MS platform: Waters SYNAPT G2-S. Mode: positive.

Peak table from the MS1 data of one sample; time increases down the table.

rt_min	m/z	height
18.67	816.705	8.1e2
18.67	305.301	6.1e2
18.67	639.486	6.1e2
18.68	682.592	6.4e2
18.69	514.531	9.1e2
18.69	457.265	6.2e2
18.72	493.501	6.5e2
18.76	214.918	6.0e2
18.77	656.583	9.1e2
18.77	832.234	8.0e2
18.77	703.559	6.0e2
18.78	683.509	7.7e2
18.80	661.528	7.9e2
18.80	250.177	6.8e2
18.81	505.500	1.1e3
18.81	802.679	7.5e2
18.83	150.113	8.9e2
18.83	486.501	6.0e2
18.83	816.698	9.3e2
18.83	691.590	7.6e2
18.83	365.266	7.1e2
18.84	242.211	1.2e3
18.84	365.271	7.4e2
18.84	645.541	6.9e2
18.84	535.543	6.0e2
18.84	455.313	7.0e2
18.84	816.710	6.6e2
18.84	242.214	6.2e2
18.84	493.497	7.5e2
18.84	611.176	7.0e2
18.84	272.258	6.9e2
18.84	329.316	6.8e2
18.84	399.249	6.2e2
18.85	813.671	1.1e3
18.85	858.612	6.5e2
18.85	814.600	6.0e2
18.86	611.190	6.7e2
18.89	815.685	1.0e3
18.89	814.583	9.7e2
18.89	771.562	8.8e2
18.89	801.689	6.5e2
18.90	324.328	7.5e2
18.91	527.478	6.4e2
18.91	683.514	1.0e3
18.91	294.214	1.1e3
18.93	533.528	6.1e2
18.94	661.522	7.0e2
18.95	727.546	9.5e2
18.95	305.245	9.3e2
18.95	265.253	8.0e2
18.96	814.589	1.2e3
18.96	639.492	6.9e2
18.96	555.386	6.7e2
18.96	814.697	6.0e2
18.97	247.242	7.5e2
18.97	150.113	6.9e2
18.97	550.429	6.3e2
18.97	198.989	6.1e2
19.01	533.403	8.8e2
19.01	600.428	6.0e2
19.02	644.447	7.5e2
19.02	367.338	6.9e2
19.02	279.093	6.5e2
19.02	621.456	1.0e3
19.02	599.409	7.8e2
19.02	645.544	6.6e2
19.03	727.533	1.1e3
19.03	531.510	6.9e2
19.06	599.413	9.1e2
19.06	507.546	6.3e2
19.09	788.676	6.4e2
19.09	338.341	5.9e2
19.09	695.531	7.4e2
19.10	816.705	6.7e2
19.10	788.667	9.7e2
19.10	452.490	6.9e2
19.10	455.312	6.7e2
19.10	770.553	6.1e2
19.11	717.519	1.1e3
19.11	703.555	7.8e2
19.11	727.541	7.4e2
19.11	235.170	6.4e2
19.11	536.164	8.0e2
19.11	814.679	8.3e2
19.11	537.165	6.3e2
19.14	337.272	1.0e3
19.14	771.605	6.0e2
19.15	464.361	8.8e2
19.15	682.513	8.6e2
19.15	480.520	8.2e2
19.15	535.541	6.0e2
19.17	600.429	6.4e2
19.19	702.541	9.8e2
19.19	507.509	7.0e2
19.20	677.508	7.3e2
19.21	493.497	8.8e2
19.21	480.478	6.3e2
19.22	361.363	9.2e2
19.22	787.654	7.4e2
19.26	612.188	6.3e2
19.27	801.691	7.8e2
19.27	816.704	1.1e3
19.27	611.190	7.6e2
19.27	814.685	1.1e3
19.27	242.211	8.8e2
19.27	712.513	8.5e2
19.27	450.792	5.9e2
19.28	787.662	1.3e3
19.28	343.293	9.3e2
19.28	367.338	6.9e2
19.28	384.330	6.3e2
19.29	182.964	6.1e2
19.29	692.580	6.1e2
19.30	682.598	8.8e2
19.30	661.539	7.3e2
19.30	692.588	6.0e2
19.31	610.172	9.4e2
19.31	691.598	7.9e2
19.32	832.239	6.3e2
19.32	813.695	8.4e2
19.32	442.299	6.8e2
19.32	611.174	6.7e2
19.33	717.520	1.0e3
19.33	296.293	6.3e2
19.33	514.536	8.6e2
19.33	611.189	8.2e2
19.33	802.672	7.6e2
19.33	175.149	6.4e2
19.34	371.328	6.9e2
19.35	711.517	8.9e2
19.36	657.589	7.0e2
19.36	355.070	9.9e2
19.36	673.551	7.2e2
19.36	527.478	6.3e2
19.36	834.239	6.1e2
19.39	84.960	1.2e3
19.40	832.240	7.3e2
19.41	577.518	6.4e2
19.41	673.554	6.3e2
19.42	493.532	1.0e3
19.42	535.544	7.6e2
19.42	300.290	6.6e2
19.42	801.671	1.2e3
19.42	695.543	9.2e2
19.43	612.181	1.2e3
19.43	97.970	8.4e2
19.44	661.538	7.0e2
19.44	813.692	1.1e3
19.44	486.502	6.2e2
19.44	217.105	9.8e2
19.44	645.536	9.0e2
19.44	173.080	6.1e2
19.44	717.533	6.1e2
19.45	371.324	6.6e2
19.45	687.563	8.5e2
19.45	549.560	7.5e2
19.45	272.258	7.4e2
19.45	703.540	6.9e2
19.45	691.570	6.1e2
19.45	661.513	6.0e2
19.46	692.582	6.4e2
19.47	682.603	6.4e2
19.48	531.507	7.0e2
19.51	466.504	7.3e2
19.51	816.711	6.3e2
19.51	695.536	9.4e2
19.51	328.320	8.9e2
19.51	295.195	8.1e2
19.51	507.545	7.7e2
19.51	682.592	7.7e2
19.51	815.682	7.6e2
19.51	533.526	7.4e2
19.51	657.582	7.3e2
19.52	816.698	1.1e3
19.52	661.525	9.1e2
19.52	539.405	7.7e2
19.54	645.536	1.0e3
19.54	561.558	5.9e2
19.57	703.563	9.4e2
19.57	695.529	7.1e2
19.57	329.318	6.3e2
19.57	787.595	6.2e2
19.58	605.547	7.4e2
19.58	554.461	6.5e2
19.58	343.295	1.2e3
19.59	300.290	7.0e2
19.60	802.683	1.2e3
19.60	687.554	6.5e2
19.61	813.671	1.1e3
19.62	687.570	7.2e2
19.62	814.693	9.1e2
19.62	510.434	6.9e2
19.62	480.520	6.1e2
19.62	283.264	8.0e2
19.62	447.798	6.4e2
19.63	309.279	7.3e2
19.63	255.230	6.1e2
19.64	279.094	6.1e2
19.65	505.491	9.2e2
19.66	458.471	1.1e3
19.67	816.692	8.3e2
19.67	466.503	6.4e2
19.67	683.596	6.0e2
19.68	801.689	9.8e2
19.68	175.150	6.4e2
19.68	814.684	1.1e3
19.68	486.501	9.0e2
19.68	787.675	8.0e2
19.68	493.537	7.6e2
19.68	688.481	6.0e2
19.69	405.358	8.3e2
19.69	171.138	7.3e2
19.69	531.510	6.9e2
19.70	661.527	6.1e2
19.70	682.592	7.8e2
19.71	306.274	8.5e2
19.72	286.309	9.5e2
19.72	886.377	7.3e2
19.73	306.278	1.1e3
19.76	717.530	6.2e2
19.78	832.233	7.6e2
19.78	97.970	6.2e2
19.78	305.304	6.2e2
19.79	788.672	7.7e2
19.79	527.479	6.0e2
19.79	457.271	9.9e2
19.79	367.333	8.1e2
19.79	329.316	6.1e2
19.81	712.513	8.2e2
19.82	611.188	1.2e3
19.83	612.181	1.2e3
19.83	452.487	6.1e2
19.84	507.510	6.5e2
19.84	501.462	8.5e2
19.84	788.665	8.3e2
19.84	450.790	7.0e2
19.84	802.691	7.9e2
19.84	464.358	7.4e2
19.84	605.544	5.9e2
19.85	514.536	8.8e2
19.85	536.164	8.1e2
19.85	493.526	7.5e2
19.85	673.554	6.8e2
19.85	537.164	6.6e2
19.86	661.528	7.1e2
19.87	833.237	6.7e2
19.87	254.212	7.3e2
19.88	338.340	8.1e2
19.88	832.232	6.3e2
19.90	286.309	8.6e2
19.90	533.532	6.9e2
19.90	834.235	6.1e2
19.92	815.686	1.2e3
19.92	657.577	6.3e2
19.92	466.506	7.8e2
19.92	801.664	6.8e2
19.92	272.258	6.4e2
19.93	455.316	9.1e2
19.93	198.940	7.9e2
19.95	514.532	1.2e3
19.95	711.501	1.1e3
19.95	657.584	9.2e2
19.95	696.591	6.2e2
19.96	269.266	6.2e2
19.97	466.503	7.5e2
19.97	832.241	7.7e2
19.97	692.593	7.4e2
20.01	450.793	6.0e2
20.02	701.554	1.2e3
20.02	493.497	9.8e2
20.02	677.508	5.9e2
20.03	361.366	1.1e3
20.03	217.105	7.4e2
20.04	692.585	8.0e2
20.04	816.690	8.0e2
20.04	507.544	7.2e2
20.04	535.545	6.5e2
20.04	605.550	6.3e2
20.04	688.478	6.7e2
20.04	703.550	6.5e2
20.05	294.216	9.3e2
20.05	455.313	6.5e2
20.08	533.525	7.5e2
20.08	487.486	6.7e2
20.10	493.529	9.6e2
20.10	814.689	8.2e2
20.10	717.528	6.9e2
20.11	431.242	7.6e2
20.11	430.237	5.9e2
20.12	371.292	1.1e3
20.12	299.273	1.0e3
20.12	691.593	9.3e2
20.12	815.681	8.7e2
20.12	279.094	8.5e2
20.14	815.707	1.3e3
20.14	695.537	7.5e2
20.14	788.672	1.0e3
20.14	279.154	8.1e2
20.14	261.147	6.3e2
20.15	121.029	1.3e3
20.15	133.029	1.1e3
20.16	301.140	6.3e2
20.16	431.235	1.0e3
20.16	801.694	7.8e2
20.16	150.113	7.2e2
20.16	657.580	7.0e2
20.16	310.309	8.8e2
20.16	506.501	6.6e2
20.16	237.079	6.2e2
20.17	135.045	1.2e3
20.17	71.086	8.9e2
20.17	833.234	6.2e2
20.17	687.564	6.1e2
20.21	299.270	6.6e2
20.21	788.658	6.3e2
20.26	802.689	7.1e2
20.27	701.554	9.3e2
20.27	661.542	8.1e2
20.29	692.591	8.4e2
20.29	296.295	7.4e2
20.29	661.523	6.2e2
20.29	198.992	6.1e2
20.29	833.244	6.0e2
20.29	450.791	7.2e2
20.29	399.250	6.0e2
20.30	717.519	1.1e3
20.30	409.271	7.6e2
20.31	695.530	6.5e2
20.33	129.055	8.8e2
20.33	371.325	7.8e2
20.33	802.690	8.3e2
20.34	682.591	9.7e2
20.34	630.613	6.4e2
20.34	466.505	7.7e2
20.34	788.664	6.6e2
20.34	506.497	6.3e2
20.35	480.484	7.8e2
20.35	657.577	6.5e2
20.35	815.708	1.2e3
20.35	816.696	1.0e3
20.39	703.553	6.6e2
20.40	605.551	6.1e2
20.41	254.209	6.2e2
20.41	832.238	8.4e2
20.41	283.262	7.2e2
20.42	455.315	7.2e2
20.42	527.477	7.1e2
20.42	480.519	7.1e2
20.42	531.511	6.6e2
20.43	712.511	9.5e2
20.43	692.583	9.3e2
20.43	645.540	8.3e2
20.43	561.557	7.0e2
20.43	329.315	7.4e2
20.43	673.545	6.0e2
20.44	815.684	7.4e2
20.45	661.532	8.4e2
20.46	507.509	5.9e2
20.46	286.310	8.0e2
20.46	254.212	6.2e2
20.46	536.168	8.1e2
20.47	514.539	7.3e2
20.47	535.543	6.7e2
20.48	465.496	8.2e2
20.48	381.301	6.2e2
20.51	801.690	8.9e2
20.51	802.668	6.0e2
20.51	692.589	5.9e2
20.52	381.295	1.2e3
20.52	355.069	8.3e2
20.52	657.584	7.2e2
20.52	296.296	6.8e2
20.52	507.555	6.1e2
20.54	457.270	1.0e3
20.54	687.553	6.9e2
20.54	814.690	1.0e3
20.54	493.533	8.7e2
20.54	269.266	6.6e2
20.55	816.705	1.1e3
20.56	294.216	9.7e2
20.57	507.510	7.0e2
20.58	645.543	8.4e2
20.58	506.499	7.1e2
20.58	487.484	6.0e2
20.59	519.511	6.8e2
20.59	83.086	6.3e2
20.59	673.552	8.5e2
20.59	605.552	6.5e2
20.59	514.533	1.2e3
20.59	536.163	1.0e3
20.59	677.509	6.2e2
20.60	801.671	1.1e3
20.60	198.990	7.3e2
20.60	788.681	6.1e2
20.63	419.315	6.4e2
20.64	343.295	1.0e3
20.64	712.505	9.0e2
20.65	788.669	8.6e2
20.65	677.515	6.0e2
20.67	612.187	1.2e3
